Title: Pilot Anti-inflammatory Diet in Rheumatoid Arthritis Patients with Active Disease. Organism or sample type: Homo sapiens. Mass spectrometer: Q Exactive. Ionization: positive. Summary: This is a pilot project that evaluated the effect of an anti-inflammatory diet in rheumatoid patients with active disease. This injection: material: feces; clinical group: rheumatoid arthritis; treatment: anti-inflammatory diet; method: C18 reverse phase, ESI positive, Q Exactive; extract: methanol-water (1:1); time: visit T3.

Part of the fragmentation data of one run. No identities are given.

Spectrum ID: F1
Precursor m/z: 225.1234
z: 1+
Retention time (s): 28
70.0659  13
82.0658  18
84.0450  11
84.0813  37
86.0969  13
88.0762  9
108.0442  6
110.0710  6
120.0804  5
130.0863  9
136.0760  10
153.0405  7
179.1177  33
197.0912  7
197.1276  5
207.0751  5
207.1124  7
225.1220  100
END

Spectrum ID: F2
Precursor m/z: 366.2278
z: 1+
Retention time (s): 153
70.0659  15
72.0814  10
84.0812  13
86.0970  31
110.0716  9
120.0810  19
126.0916  5
129.1024  7
136.0758  6
180.1022  7
239.1792  9
254.0845  6
257.1897  13
267.1683  15
330.2053  9
348.1296  8
348.2170  32
366.2312  100
END

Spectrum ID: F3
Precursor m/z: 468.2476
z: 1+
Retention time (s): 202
70.0658  2
86.0971  3
120.0812  3
121.0889  3
126.0918  2
136.0758  2
156.0771  3
164.0704  7
180.1020  5
211.1232  3
225.1388  3
271.1433  4
283.1439  3
285.1596  21
301.1527  4
343.1653  48
344.1730  100
468.2498  45
END

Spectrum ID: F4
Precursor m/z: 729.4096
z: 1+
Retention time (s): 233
86.0968  6
178.1022  5
180.1023  7
202.0844  6
268.1987  5
269.1046  22
287.1164  72
305.1268  56
499.2578  100
END

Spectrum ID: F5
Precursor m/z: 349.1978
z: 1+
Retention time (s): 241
69.0707  7
81.0705  8
93.0704  7
95.0862  8
119.0861  10
121.1012  6
137.0587  4
145.1019  6
164.1075  5
183.0833  5
220.7872  6
224.1284  7
302.3521  5
313.2158  6
317.1481  8
331.1885  8
342.2877  5
349.1989  100
END

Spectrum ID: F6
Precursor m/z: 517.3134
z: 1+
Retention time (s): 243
55.0550  48
81.0701  36
86.0969  38
105.0704  37
126.0918  39
162.1132  45
163.0720  41
163.1152  43
180.1010  53
191.0678  100
261.1476  57
262.1538  83
346.1475  44
454.6808  38
468.2297  36
481.2877  41
499.3040  45
END

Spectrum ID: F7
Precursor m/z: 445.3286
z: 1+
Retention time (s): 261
81.0704  11
95.0860  10
105.0704  10
107.0858  13
109.1014  10
119.0860  10
145.1012  12
147.1168  11
151.0746  14
159.1170  11
171.1169  9
192.9110  7
215.1794  7
217.1204  7
289.2166  9
383.2949  18
427.2816  18
445.3278  100
END

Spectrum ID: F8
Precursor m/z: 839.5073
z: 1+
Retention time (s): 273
398.8301  3
409.1808  17
411.1979  100
413.1959  3
429.2086  99
447.2180  7
500.3869  3
613.4954  2
690.7584  3
END

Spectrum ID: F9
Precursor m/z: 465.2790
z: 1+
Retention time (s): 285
69.0706  6
81.0704  10
95.0862  13
107.0858  7
109.1011  10
119.0854  6
121.1013  8
175.1474  5
212.1104  5
215.1789  5
277.1406  6
320.1617  5
437.8561  5
445.1488  5
465.2817  100
END

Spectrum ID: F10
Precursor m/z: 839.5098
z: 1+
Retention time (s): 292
407.1696  3
409.1823  18
410.1984  4
411.1980  100
425.1778  3
427.1931  15
428.2085  3
429.2086  81
441.1732  3
447.2196  7
452.2246  3
END

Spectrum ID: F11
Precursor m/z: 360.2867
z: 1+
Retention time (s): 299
81.0705  13
82.0738  8
95.0861  16
96.0892  10
108.0892  9
109.1014  10
110.1047  11
121.1014  9
122.1047  9
135.1170  10
136.1202  12
148.1201  9
150.1362  10
162.1358  9
216.1828  8
249.1752  9
263.1906  8
360.2885  100
END

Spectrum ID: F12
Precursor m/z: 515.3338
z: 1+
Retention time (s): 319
81.0707  6
95.0858  8
137.0463  11
147.1171  7
227.1807  7
261.7910  7
275.1235  8
485.3574  19
497.3209  24
501.7870  8
515.3332  100
END

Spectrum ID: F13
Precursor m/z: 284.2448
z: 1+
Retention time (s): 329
55.0551  4
69.0568  5
83.0855  5
95.0860  7
118.0021  6
128.8340  5
129.8961  5
159.1168  12
173.1339  7
186.1344  6
188.1522  8
284.2450  100
END

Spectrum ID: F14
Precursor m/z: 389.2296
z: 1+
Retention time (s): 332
50.9548  4
81.0707  8
93.0701  9
101.9382  6
125.0212  10
149.1324  6
177.0915  11
329.2090  14
353.2463  6
389.2271  100
END

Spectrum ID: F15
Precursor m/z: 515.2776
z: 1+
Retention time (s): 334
116.9725  6
174.9909  4
185.0108  13
189.0059  8
203.0213  37
319.1207  5
339.1639  5
341.1772  4
359.1895  5
399.1822  6
411.1826  3
413.1971  12
415.2140  100
431.2106  10
433.2268  16
449.2197  6
469.2448  7
492.2617  7
END

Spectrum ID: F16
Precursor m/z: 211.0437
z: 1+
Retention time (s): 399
70.0243  3
88.8762  3
109.1015  4
114.9035  4
119.9574  100
120.9655  5
137.9678  30
150.0663  5
151.0115  8
152.0067  64
155.8408  4
160.9843  6
168.0768  12
168.8229  4
169.0805  9
169.9836  8
183.8800  5
187.9949  12
END

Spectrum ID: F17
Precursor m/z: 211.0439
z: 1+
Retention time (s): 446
119.9571  8
137.9670  4
150.0658  10
151.0114  14
151.0699  6
152.0067  100
168.0766  35
169.0797  16
194.0183  5
205.9811  4
211.0421  5
END

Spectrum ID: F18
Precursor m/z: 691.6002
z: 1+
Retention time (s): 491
103.9897  6
282.0795  6
293.2072  9
310.0276  12
321.2401  100
445.9275  8
691.6018  52
END

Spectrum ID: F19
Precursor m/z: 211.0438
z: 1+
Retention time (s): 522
62.0165  5
108.0106  7
151.0114  9
152.0067  100
168.0768  14
169.0800  8
170.0304  17
END

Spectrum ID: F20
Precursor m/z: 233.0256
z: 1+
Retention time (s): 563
83.0608  8
87.9775  45
100.8549  5
104.0086  100
105.0039  13
107.0604  5
147.0141  25
150.0661  17
214.1471  6
224.2455  5
END

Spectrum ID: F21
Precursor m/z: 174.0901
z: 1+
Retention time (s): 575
65.0267  4
92.0374  22
106.0536  4
126.0533  3
133.0636  33
147.0792  6
174.0900  100
END

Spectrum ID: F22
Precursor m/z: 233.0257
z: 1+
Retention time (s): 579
57.9113  6
83.0609  8
87.9775  58
104.0087  100
105.0035  11
147.0140  26
150.0663  18
END

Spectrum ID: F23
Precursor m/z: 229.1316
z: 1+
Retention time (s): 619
147.0673  19
147.0791  18
187.0984  28
188.1056  100
192.2374  9
END
